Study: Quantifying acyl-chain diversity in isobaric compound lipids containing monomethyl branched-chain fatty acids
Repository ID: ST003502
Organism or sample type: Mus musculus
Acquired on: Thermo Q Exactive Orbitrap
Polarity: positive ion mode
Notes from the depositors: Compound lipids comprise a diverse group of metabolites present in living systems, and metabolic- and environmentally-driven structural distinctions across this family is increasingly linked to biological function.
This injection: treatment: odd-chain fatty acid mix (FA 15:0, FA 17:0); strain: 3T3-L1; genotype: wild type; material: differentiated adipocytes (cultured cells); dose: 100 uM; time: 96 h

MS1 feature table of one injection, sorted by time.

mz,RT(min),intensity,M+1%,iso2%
299.258,21.23,1.5e6,19,-
572.525,21.23,1.3e6,41,8
589.519,21.23,1.1e6,40,10
619.470,21.23,7.9e5,36,11
782.650,21.23,7.3e5,39,-
802.575,21.23,4.6e5,35,-
563.503,21.24,3.6e6,41,8
694.598,21.24,2.3e6,46,-
780.590,21.24,1.8e6,53,-
381.299,21.24,1.7e6,23,-
325.273,21.24,1.5e6,27,-
673.480,21.24,1.4e6,34,12
581.514,21.24,8.3e5,41,-
547.472,21.24,5.1e5,50,-
674.571,21.24,5.1e5,42,-
784.585,21.24,4.5e5,63,-
708.613,21.26,2.5e6,44,-
722.629,21.26,1.6e6,55,14
736.644,21.26,1.4e6,40,-
327.289,21.26,9.9e5,28,-
311.258,21.26,7.4e5,23,-
776.556,21.29,1.8e6,47,-
798.538,21.29,4.2e5,54,-
825.685,21.29,4.0e5,47,-
773.653,21.30,2.5e6,36,-
748.621,21.30,1.3e6,52,-
712.608,21.30,1.1e6,53,11
467.373,21.30,4.9e5,28,-
795.636,21.32,5.4e5,33,-
743.579,21.33,1.7e6,52,17
818.648,21.34,1.3e6,56,20
774.635,21.34,1.1e6,51,15
696.612,21.34,9.5e5,51,14
669.585,21.34,8.3e5,22,-
647.465,21.34,7.8e5,47,-
605.475,21.34,7.3e5,31,-
778.655,21.34,6.0e5,49,-
649.517,21.34,4.2e5,41,-
734.568,21.34,3.8e5,50,-
798.600,21.36,1.7e6,51,14
682.596,21.36,1.6e6,48,14
764.639,21.36,1.5e6,60,-
1287.828,21.36,9.5e5,72,30
796.666,21.36,9.4e5,56,-
353.268,21.36,9.2e5,21,-
710.628,21.36,7.9e5,48,14
355.284,21.36,6.7e5,23,-
794.686,21.36,5.4e5,56,-
549.487,21.36,5.0e5,38,-
812.697,21.36,4.9e5,50,-
632.634,21.36,3.8e5,48,-
1265.846,21.37,1.5e6,61,31
766.655,21.37,8.1e5,50,-
603.523,21.37,6.0e5,38,-
624.640,21.39,3.7e6,46,12
282.278,21.39,2.2e6,20,-
310.310,21.39,1.8e6,19,-
1152.108,21.39,1.7e6,77,35
760.585,21.39,1.5e6,49,-
609.604,21.39,1.5e6,-,-
662.572,21.39,7.0e5,44,-
824.653,21.39,6.6e5,49,-
972.734,21.39,6.3e5,70,46
465.357,21.39,6.2e5,-,-
281.295,21.39,5.9e5,19,-
623.619,21.39,5.8e5,-,-
1131.129,21.39,5.4e5,26,-
1130.126,21.39,4.7e5,-,-
686.571,21.39,4.5e5,65,-
309.326,21.39,4.4e5,27,-
641.512,21.39,3.6e5,45,-
678.566,21.40,1.4e6,54,-
636.556,21.40,5.9e5,49,-
994.716,21.40,5.9e5,61,-
562.555,21.40,4.3e5,38,-
768.589,21.42,1.5e6,66,-
821.650,21.43,1.2e6,50,-
704.557,21.43,6.3e5,39,-
752.556,21.45,1.2e6,41,-
632.597,21.45,5.4e5,47,-
774.599,21.45,4.9e5,-,-
803.543,21.46,7.4e5,55,-
614.587,21.46,6.0e5,47,-
415.272,21.46,3.6e5,-,-
816.647,21.47,2.5e6,53,-
429.240,21.47,1.1e6,-,-
480.513,21.47,1.0e6,39,-
770.650,21.47,5.7e5,47,14
838.629,21.47,4.4e5,52,24
780.589,21.47,4.1e5,52,-
968.700,21.47,3.8e5,61,20
790.631,21.49,1.8e6,50,49
756.587,21.49,1.1e6,-,-
826.668,21.49,4.4e5,59,-
946.718,21.49,3.8e5,63,-
842.663,21.52,9.0e5,55,-
435.321,21.52,7.0e5,30,-
851.638,21.52,5.4e5,47,23
903.654,21.52,3.6e5,58,-
732.585,21.56,6.8e5,42,14
906.259,21.56,5.5e5,74,75
666.598,21.56,4.0e5,43,-
796.665,21.58,6.8e5,43,26
607.470,21.58,4.4e5,41,-
551.503,21.59,3.6e6,33,6
586.540,21.59,3.4e6,42,-
782.606,21.59,1.7e6,56,21
603.534,21.59,1.7e6,39,9
595.529,21.59,1.1e6,46,11
633.485,21.59,9.9e5,39,13
629.550,21.59,9.0e5,48,15
808.621,21.59,6.8e5,-,-
621.545,21.59,6.0e5,39,-
1186.019,21.59,4.9e5,83,29
651.532,21.59,4.5e5,-,-
683.498,21.59,4.4e5,38,46
369.299,21.59,4.3e5,21,-
395.315,21.59,3.7e5,30,-
1212.034,21.59,3.7e5,93,40
569.513,21.59,3.6e5,31,-
659.503,21.59,3.6e5,54,-
671.522,21.60,2.9e6,47,12
694.598,21.60,2.7e6,55,-
645.544,21.60,8.7e5,45,-
381.299,21.60,6.7e5,26,-
690.602,21.60,6.5e5,45,-
687.496,21.60,5.0e5,44,-
804.587,21.60,4.0e5,38,-
696.613,21.62,1.5e6,47,-
341.305,21.62,1.3e6,24,-
757.594,21.62,7.9e5,53,19
688.587,21.62,6.7e5,48,-
754.653,21.62,4.8e5,45,-
794.649,21.62,4.0e5,65,-
773.593,21.62,3.9e5,-,-
535.473,21.62,3.8e5,41,-
782.649,21.62,3.6e5,-,-
768.635,21.63,8.8e5,62,-
726.624,21.65,1.6e6,49,12
774.599,21.65,5.8e5,43,15
311.258,21.65,5.7e5,21,-
728.581,21.65,4.5e5,54,-
792.671,21.66,2.0e6,52,-
753.643,21.66,8.4e5,-,-
780.671,21.66,4.0e5,58,-
810.682,21.68,3.1e6,59,18
630.618,21.68,4.5e5,57,-
669.585,21.69,1.9e6,30,9
661.480,21.69,7.4e5,45,14
610.576,21.69,3.6e5,44,-
549.487,21.69,3.5e5,-,-
752.639,21.71,1.7e6,-,-
367.284,21.71,5.9e5,25,-
602.587,21.71,5.1e5,40,-
693.585,21.71,3.7e5,-,-
620.597,21.71,3.4e5,49,-
619.491,21.72,9.5e5,40,8
531.441,21.72,8.7e5,35,-
835.666,21.75,3.0e6,54,22
579.582,21.75,1.4e6,41,10
680.702,21.75,8.5e5,49,10
576.571,21.76,9.9e5,47,-
650.572,21.76,9.4e5,38,-
594.582,21.76,7.7e5,40,-
778.655,21.76,6.0e5,55,-
655.528,21.76,5.4e5,44,-
524.540,21.76,3.7e5,38,-
784.666,21.78,3.7e6,52,15
766.655,21.78,2.5e6,49,-
692.582,21.78,7.3e5,-,-
604.603,21.78,4.9e5,48,-
668.596,21.79,2.0e6,48,-
744.590,21.79,7.0e5,-,-
770.605,21.79,3.6e5,-,-
733.718,21.79,3.5e5,58,-
960.734,21.81,3.5e5,48,24
803.543,21.82,7.4e5,-,-
591.655,21.82,5.5e5,46,-
414.269,21.84,2.3e6,-,-
640.624,21.84,1.7e6,42,9
494.529,21.84,9.7e5,42,7
827.703,21.84,7.9e5,55,17
789.684,21.88,7.2e5,57,19
704.582,21.88,4.3e5,48,-
602.587,21.89,2.4e6,47,11
620.597,21.89,2.0e6,46,10
810.681,21.89,1.2e6,50,22
642.580,21.89,9.9e5,44,-
664.587,21.89,6.3e5,43,-
730.598,21.89,4.3e5,45,-
652.587,21.89,4.2e5,42,-
832.664,21.91,1.7e6,52,25
796.621,21.91,4.3e5,-,-
631.527,21.92,2.0e6,42,10
605.511,21.92,1.1e6,34,9
792.671,21.92,8.3e5,-,-
565.519,21.92,7.3e5,40,-
339.289,21.92,5.6e5,28,-
797.626,21.92,3.9e5,-,-
805.651,21.92,3.6e5,-,-
626.571,21.94,2.6e6,43,-
722.629,21.94,1.6e6,48,-
736.644,21.94,1.5e6,54,-
750.659,21.94,1.2e6,53,-
591.534,21.94,9.1e5,45,13
467.372,21.94,8.6e5,27,-
701.511,21.94,8.5e5,44,14
327.289,21.94,6.6e5,20,-
409.331,21.94,6.5e5,32,-
575.502,21.94,4.4e5,44,-
831.665,21.94,3.8e5,-,-
782.650,21.94,3.5e5,64,-
738.660,21.95,2.4e6,49,11
381.299,21.95,2.3e6,25,-
383.315,21.95,1.7e6,25,-
549.487,21.95,1.7e6,40,-
600.555,21.95,7.2e5,39,-
523.471,21.95,3.5e5,30,-
724.644,21.97,3.1e6,55,14
740.639,21.97,2.7e6,57,15
675.496,21.97,2.0e6,47,14
745.594,21.97,1.3e6,55,15
846.677,21.97,3.8e5,55,-
823.666,21.98,1.8e6,47,-
793.673,21.98,4.8e5,-,-
808.663,21.98,3.6e5,-,-
766.655,22.01,2.1e6,60,25
771.610,22.01,9.5e5,50,16
616.603,22.02,1.5e6,47,11
634.613,22.02,1.1e6,58,-
794.686,22.02,5.5e5,47,-
758.605,22.05,2.8e6,52,-
633.506,22.05,1.6e6,37,9
706.598,22.05,1.4e6,56,-
784.621,22.05,1.1e6,59,-
355.284,22.05,8.6e5,23,-
780.588,22.05,8.4e5,40,-
666.566,22.05,6.4e5,-,-
798.681,22.10,3.5e6,53,19
615.579,22.10,3.4e6,40,12
664.587,22.10,2.5e6,50,10
780.670,22.10,2.0e6,59,19
669.543,22.10,1.2e6,49,-
996.732,22.10,5.5e5,65,-
341.305,22.10,5.3e5,26,-
827.705,22.10,4.2e5,52,26
638.656,22.11,2.7e6,44,11
310.310,22.11,1.7e6,19,-
652.672,22.11,1.6e6,48,9
974.750,22.11,8.1e5,57,22
637.634,22.11,6.6e5,-,-
1208.171,22.11,6.5e5,86,43
760.616,22.11,5.3e5,-,-
618.618,22.11,4.4e5,53,-
309.326,22.11,4.1e5,30,-
590.587,22.14,6.8e5,41,-
608.597,22.14,5.1e5,42,-
860.733,22.15,4.8e5,81,-
815.669,22.17,3.9e5,65,24
720.613,22.18,1.4e6,51,-
508.545,22.18,9.3e5,38,7
808.702,22.18,5.8e5,64,-
810.637,22.20,4.5e5,65,-
666.603,22.23,3.6e5,-,-
616.602,22.24,2.2e6,47,10
634.613,22.24,1.9e6,44,14
699.553,22.24,1.7e6,48,14
656.596,22.24,8.5e5,44,13
770.651,22.24,4.5e5,59,30
579.534,22.26,1.5e6,38,-
844.678,22.26,8.6e5,60,27
796.665,22.26,4.2e5,65,-
640.587,22.27,2.2e6,42,-
619.527,22.27,1.8e6,42,9
645.542,22.27,1.7e6,38,9
341.304,22.27,9.1e5,19,-
605.550,22.27,7.3e5,47,-
339.289,22.27,6.4e5,20,-
395.315,22.27,5.4e5,29,-
313.273,22.27,4.3e5,30,-
647.522,22.28,1.3e6,47,11
614.571,22.28,9.5e5,-,-
689.511,22.28,8.8e5,50,15
754.654,22.28,7.5e5,58,17
563.503,22.28,5.1e5,37,-
383.315,22.30,5.4e5,29,-
760.584,22.31,6.6e5,-,-
732.552,22.31,3.9e5,-,-
670.612,22.33,1.4e6,55,19
834.718,22.33,7.3e5,53,-
729.542,22.33,4.9e5,51,16
827.673,22.33,4.0e5,-,-
713.568,22.34,2.8e6,51,12
736.644,22.34,2.2e6,53,-
836.733,22.34,9.9e5,-,-
841.688,22.34,9.6e5,50,-
437.362,22.34,4.4e5,29,-
780.670,22.36,1.4e6,47,-
806.686,22.36,6.0e5,55,-
772.620,22.36,6.0e5,-,-
369.299,22.36,5.2e5,23,-
785.625,22.36,5.0e5,76,-
521.456,22.36,3.8e5,36,-
654.566,22.37,5.2e5,45,-
632.631,22.39,8.5e5,47,10
822.718,22.39,6.1e5,-,-
794.686,22.40,3.5e6,54,16
810.717,22.41,7.8e5,55,-
604.602,22.44,3.8e6,46,10
622.613,22.44,3.2e6,46,10
644.595,22.44,1.2e6,45,12
552.571,22.44,9.9e5,39,9
848.733,22.44,5.9e5,60,-
815.671,22.44,4.4e5,58,-
776.676,22.44,3.7e5,51,-
739.584,22.46,1.4e6,48,10
762.661,22.46,9.3e5,52,-
829.687,22.46,5.7e5,69,-
603.549,22.46,4.5e5,53,-
790.692,22.46,3.9e5,-,-
855.704,22.47,4.7e5,69,-
411.346,22.47,4.6e5,25,-
727.565,22.50,3.9e6,51,14
744.592,22.50,2.3e6,57,13
749.547,22.50,9.4e5,-,-
772.622,22.50,6.9e5,67,-
817.716,22.50,4.5e5,76,-
670.611,22.56,2.1e6,46,12
409.331,22.59,1.2e6,24,-
760.644,22.59,8.0e5,-,-
829.721,22.59,4.6e5,41,-
738.660,22.60,2.5e6,48,-
752.675,22.60,2.2e6,-,-
703.527,22.60,1.0e6,60,19
577.519,22.60,8.6e5,46,-
383.315,22.62,1.9e6,25,-
836.733,22.62,1.3e6,58,-
841.689,22.62,8.5e5,56,-
451.378,22.62,3.7e5,40,-
1202.334,22.62,3.6e5,112,-
661.537,22.63,3.7e6,43,11
727.584,22.63,2.8e6,51,13
712.643,22.63,1.7e6,45,12
726.659,22.63,1.4e6,52,14
740.674,22.63,1.0e6,50,16
551.503,22.63,7.2e5,37,-
677.511,22.63,6.7e5,38,-
786.633,22.63,4.8e5,69,-
768.669,22.63,4.8e5,-,-
535.472,22.63,4.7e5,-,-
743.558,22.63,4.6e5,54,24
698.622,22.65,2.3e6,36,9
750.659,22.65,2.0e6,48,-
795.687,22.65,4.2e5,-,-
381.299,22.65,3.4e5,-,-
824.733,22.66,7.0e5,55,-
701.568,22.69,2.3e6,-,-
848.694,22.69,5.6e5,56,-
694.597,22.69,4.8e5,-,-
826.711,22.69,4.1e5,76,29
888.765,22.71,3.7e5,73,-
869.719,22.72,9.4e5,54,-
890.781,22.72,4.1e5,68,-
761.648,22.72,4.0e5,-,-
549.488,22.73,1.9e6,37,-
547.472,22.73,1.6e6,33,-
862.749,22.73,1.3e6,66,-
864.764,22.73,1.2e6,54,-
760.585,22.73,1.1e6,45,-
867.705,22.73,7.4e5,57,-
732.553,22.73,6.4e5,-,-
746.569,22.73,4.8e5,53,-
788.617,22.73,4.5e5,43,-
774.601,22.73,4.1e5,-,-
838.748,22.75,1.7e6,55,-
843.704,22.75,1.6e6,56,16
702.572,22.75,1.1e6,30,-
523.472,22.75,3.6e5,37,-
717.542,22.76,3.9e5,64,43
618.618,22.78,3.2e6,47,11
636.629,22.78,2.7e6,44,11
753.600,22.78,1.3e6,48,12
658.611,22.78,1.1e6,54,11
621.629,22.78,9.6e5,47,8
722.749,22.78,6.1e5,34,-
708.733,22.78,3.5e5,48,-
1276.354,22.82,4.0e5,112,-
786.661,22.84,5.5e5,61,-
675.553,22.85,8.0e5,39,9
536.576,22.85,4.9e5,45,-
668.618,22.88,3.5e5,42,-
645.543,22.88,3.4e5,48,-
640.587,22.89,1.0e6,41,-
850.749,22.89,7.8e5,56,-
369.336,22.89,7.4e5,33,-
535.508,22.89,7.4e5,43,-
607.565,22.91,1.2e6,45,10
757.574,22.91,1.1e6,47,18
465.393,22.91,8.8e5,30,-
647.558,22.91,8.3e5,50,-
